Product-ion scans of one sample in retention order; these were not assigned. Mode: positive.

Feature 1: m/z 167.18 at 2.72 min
TALL (> 40 %) at m/z 85.04.
MEDIUM (10–40 %) at m/z 103.07, 121.10.
SHORT (≤ 10 %) at m/z 167.24, 57.02, 144.14, 57.09, 107.19, 167.27, 167.28, 126.11, 149.24, 109.17, 139.21, 149.17, 93.16, 79.13, 167.25, 55.07.

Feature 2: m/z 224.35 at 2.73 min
TALL (> 40 %) at m/z 114.08, 142.10, 224.35, 224.39.
MEDIUM (10–40 %) at m/z 93.16, 160.13, 165.22, 132.11, 121.18, 79.13.
SHORT (≤ 10 %) at m/z 57.00, 98.07, 224.36, 58.12, 73.01, 91.14, 156.13, 224.31, 138.10, 91.04, 157.16, 60.14.

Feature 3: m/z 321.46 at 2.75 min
TALL (> 40 %) at m/z 321.46.
MEDIUM (10–40 %) at m/z 321.50, 303.43, 321.43, 289.40, 173.54.
SHORT (≤ 10 %) at m/z 304.42, 83.13, 303.40, 208.25, 100.24, 247.35, 127.16, 153.36, 304.46, 178.29, 321.54, 124.20, 83.05.

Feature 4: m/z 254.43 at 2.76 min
TALL (> 40 %) at m/z 254.43.
MEDIUM (10–40 %) at m/z 198.28, 254.39.
SHORT (≤ 10 %) at m/z 254.46, 254.35, 173.55, 236.40, 222.30, 194.31, 180.32, 236.33, 180.28, 236.36, 85.04, 194.27, 87.13, 81.15, 214.13, 173.12, 128.13, 55.07.

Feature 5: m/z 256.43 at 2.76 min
TALL (> 40 %) at m/z 89.15, 239.39, 133.22.
SHORT (≤ 10 %) at m/z 177.29, 256.40, 151.25, 256.44, 195.32, 256.52, 256.41.

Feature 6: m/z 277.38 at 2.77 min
TALL (> 40 %) at m/z 277.38.
MEDIUM (10–40 %) at m/z 277.39, 277.43, 158.24, 161.21, 214.13.
SHORT (≤ 10 %) at m/z 214.15, 173.54, 259.36, 214.19, 192.07, 173.12, 277.47, 217.31, 164.05, 174.04, 254.13, 196.15, 170.10, 196.12, 214.18, 231.34.

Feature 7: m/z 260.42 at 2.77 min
TALL (> 40 %) at m/z 260.42.
MEDIUM (10–40 %) at m/z 173.12, 96.18, 191.15, 260.39.
SHORT (≤ 10 %) at m/z 149.24, 196.16, 155.10, 183.29, 191.14, 173.54, 72.15, 214.18, 84.13, 132.23, 86.18, 99.14, 260.35, 102.16, 143.26, 147.26, 242.39.

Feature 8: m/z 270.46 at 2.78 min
TALL (> 40 %) at m/z 239.39, 270.44, 89.15, 133.22.
MEDIUM (10–40 %) at m/z 270.42, 173.54, 270.45, 270.40.
SHORT (≤ 10 %) at m/z 210.32, 192.29, 177.29, 81.15, 188.10, 252.41, 196.33, 270.49, 193.28, 229.17, 153.98, 138.18, 128.07, 61.96.

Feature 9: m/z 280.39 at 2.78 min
TALL (> 40 %) at m/z 280.47, 280.43, 280.40.
MEDIUM (10–40 %) at m/z 280.37, 262.37, 248.34, 202.29, 172.09, 216.13, 174.26.
SHORT (≤ 10 %) at m/z 220.31, 234.34, 220.28, 160.23, 217.17, 245.37, 262.40, 194.12, 248.37, 206.32, 220.35, 146.85.

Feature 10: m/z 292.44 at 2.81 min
TALL (> 40 %) at m/z 292.44, 292.48, 136.20, 292.43.
MEDIUM (10–40 %) at m/z 292.41, 115.19, 180.25.
SHORT (≤ 10 %) at m/z 173.54, 88.13, 229.38, 251.29, 274.42, 275.41, 261.35, 264.38, 246.36, 274.40, 139.18, 269.16, 169.22, 283.05, 263.73.

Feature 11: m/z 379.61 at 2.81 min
TALL (> 40 %) at m/z 250.33, 232.31.
MEDIUM (10–40 %) at m/z 251.34, 379.53, 379.56, 233.31.
SHORT (≤ 10 %) at m/z 204.28, 71.16, 361.50, 105.14, 126.18, 173.54, 146.85.

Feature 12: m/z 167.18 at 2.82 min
TALL (> 40 %) at m/z 85.04.
MEDIUM (10–40 %) at m/z 103.07, 121.10.
SHORT (≤ 10 %) at m/z 167.24, 107.19, 57.02, 79.13, 93.16, 57.09, 139.21, 144.14, 121.22, 55.07, 149.24, 167.28, 126.11, 149.17, 167.25, 109.17, 95.14, 167.19, 167.27.

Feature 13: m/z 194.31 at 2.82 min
TALL (> 40 %) at m/z 194.31.
MEDIUM (10–40 %) at m/z 194.35, 162.25, 135.18, 134.23, 194.27, 112.08.
SHORT (≤ 10 %) at m/z 135.24, 176.28, 180.24, 130.15, 71.01, 89.04, 176.32, 134.19, 58.12, 176.25, 179.27, 120.20, 130.11, 162.22, 110.07.

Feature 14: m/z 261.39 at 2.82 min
TALL (> 40 %) at m/z 261.39.
MEDIUM (10–40 %) at m/z 86.18, 132.23.
SHORT (≤ 10 %) at m/z 84.13, 183.29, 261.43, 72.15, 198.31, 244.36, 102.16, 130.18, 243.38, 170.29, 245.20.

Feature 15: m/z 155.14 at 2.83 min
TALL (> 40 %) at m/z 114.08, 73.01, 91.04.
MEDIUM (10–40 %) at m/z 132.10, 95.14, 114.20, 67.12, 127.20, 155.31, 155.22, 81.15.
SHORT (≤ 10 %) at m/z 109.07, 109.17, 73.15, 95.18, 109.21, 155.19, 55.11, 97.16, 79.13, 69.14, 85.15.

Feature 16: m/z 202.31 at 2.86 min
TALL (> 40 %) at m/z 149.21, 185.26, 121.18.
MEDIUM (10–40 %) at m/z 202.31, 85.11, 167.24, 107.16, 93.16, 79.13, 139.21, 55.07, 173.54, 202.38.
SHORT (≤ 10 %) at m/z 125.18, 83.13, 142.23, 202.32, 100.18.

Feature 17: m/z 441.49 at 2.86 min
TALL (> 40 %) at m/z 284.41, 286.43.
MEDIUM (10–40 %) at m/z 314.45, 173.54, 283.41.
SHORT (≤ 10 %) at m/z 300.42, 285.42, 315.46, 272.37, 427.45, 254.37, 287.44, 252.36, 298.44, 268.40, 259.36, 238.36, 425.73.

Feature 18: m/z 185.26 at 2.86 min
TALL (> 40 %) at m/z 85.04.
MEDIUM (10–40 %) at m/z 103.07, 121.18, 185.35, 126.11, 79.13, 144.14, 121.10.
SHORT (≤ 10 %) at m/z 125.18, 93.16, 97.16, 149.21, 107.16, 55.07, 118.10, 85.11, 117.09, 111.15, 139.21, 185.26, 107.19, 55.11.

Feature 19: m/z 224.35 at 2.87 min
TALL (> 40 %) at m/z 114.08, 224.35, 224.39, 160.13, 132.11, 93.16.
MEDIUM (10–40 %) at m/z 142.10, 165.22, 121.18, 79.13, 73.01.
SHORT (≤ 10 %) at m/z 58.12, 156.13, 91.14, 57.00, 155.14, 183.17, 224.31, 178.13, 91.04, 95.14, 60.14.

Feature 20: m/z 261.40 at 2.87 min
TALL (> 40 %) at m/z 261.39.
MEDIUM (10–40 %) at m/z 86.18, 132.23, 84.13.
SHORT (≤ 10 %) at m/z 198.31, 244.36, 261.43, 130.18, 183.29, 72.15, 170.29, 243.38, 69.14, 261.35, 173.54, 125.18, 173.12.

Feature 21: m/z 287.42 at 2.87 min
TALL (> 40 %) at m/z 287.42, 75.10.
MEDIUM (10–40 %) at m/z 98.16, 287.46.
SHORT (≤ 10 %) at m/z 61.07, 287.39, 173.54, 243.38, 179.28, 109.17, 221.34, 227.12, 119.20, 287.44, 81.15, 161.26, 103.12, 195.27, 133.23, 95.18, 224.93, 187.22.

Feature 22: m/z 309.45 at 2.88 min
TALL (> 40 %) at m/z 309.45, 59.11.
MEDIUM (10–40 %) at m/z 309.49, 309.41, 291.42, 173.54, 84.16, 277.39.
SHORT (≤ 10 %) at m/z 292.41, 249.37, 231.34, 117.21, 259.36, 117.17, 277.49, 127.16, 309.53, 268.15, 97.12, 85.11, 230.80, 264.83.

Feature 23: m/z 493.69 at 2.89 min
TALL (> 40 %) at m/z 138.19, 204.29, 186.26.
MEDIUM (10–40 %) at m/z 168.23, 126.18, 144.21.
SHORT (≤ 10 %) at m/z 205.29, 290.41, 139.20, 187.26, 98.16, 84.13.

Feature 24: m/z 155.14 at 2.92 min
TALL (> 40 %) at m/z 114.08, 73.01, 91.04, 132.10.
MEDIUM (10–40 %) at m/z 155.22, 95.14, 114.20, 155.31, 109.07, 67.12, 109.17, 81.15, 73.15.
SHORT (≤ 10 %) at m/z 127.20, 97.12, 97.16, 95.18, 155.26, 155.19, 85.15, 113.17, 109.21.

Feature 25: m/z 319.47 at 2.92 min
TALL (> 40 %) at m/z 176.27, 144.21, 84.13, 116.19.
MEDIUM (10–40 %) at m/z 319.48, 319.45, 159.22, 182.26.
SHORT (≤ 10 %) at m/z 158.24, 319.52, 242.34, 302.42, 301.42, 302.44, 258.40, 202.32, 146.85, 146.84.

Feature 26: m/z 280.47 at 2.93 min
TALL (> 40 %) at m/z 280.47.
MEDIUM (10–40 %) at m/z 280.43, 280.40, 280.37.
SHORT (≤ 10 %) at m/z 164.31, 234.15, 220.28, 172.09, 249.37, 280.41, 235.19, 248.34, 263.40, 173.54, 220.35, 212.15, 262.44, 262.40, 194.31, 216.13, 262.37, 149.17.

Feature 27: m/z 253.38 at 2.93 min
TALL (> 40 %) at m/z 103.14, 89.15.
MEDIUM (10–40 %) at m/z 87.13, 133.22, 253.41, 131.20, 121.21, 253.37, 207.33, 59.11.
SHORT (≤ 10 %) at m/z 103.18, 221.31, 239.31, 173.54, 126.14, 81.15, 95.18, 175.29, 194.12, 212.15, 171.08.

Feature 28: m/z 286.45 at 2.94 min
TALL (> 40 %) at m/z 75.10, 286.45, 286.43, 286.41, 130.22, 286.48, 286.46.
MEDIUM (10–40 %) at m/z 286.39, 213.28, 98.16, 187.29, 70.13, 194.27, 244.35, 268.42, 173.55, 173.54, 181.22, 135.18.

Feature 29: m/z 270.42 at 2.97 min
TALL (> 40 %) at m/z 103.14, 270.44, 89.15, 253.38, 133.22, 207.33.
MEDIUM (10–40 %) at m/z 87.13, 131.20, 235.35, 121.21, 270.40, 196.33, 59.11, 270.41.
SHORT (≤ 10 %) at m/z 173.54, 270.55, 270.47, 167.21, 206.13.

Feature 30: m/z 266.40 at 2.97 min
TALL (> 40 %) at m/z 266.44, 266.40.
MEDIUM (10–40 %) at m/z 266.37.
SHORT (≤ 10 %) at m/z 206.29, 248.37, 234.31, 181.23, 234.34, 266.47, 207.27, 173.54, 159.22, 206.32, 248.34, 166.29, 199.26, 139.18, 225.35, 99.14, 95.11, 225.16, 196.92.

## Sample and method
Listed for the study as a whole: Synechococcus, environmental samples
Instrument: Orbitrap ID-X
Preparation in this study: Solid-phase extraction (PPL) of marine DOM and algal extracts; LC-MS/MS on Orbitrap ID-X, positive mode, data-dependent MS2.
Method: Orbitrap ID-X, positive mode, MS2
Extract: PPL solid-phase extraction
Dataset: DOM Interlab-LCMS 2021 - lab13
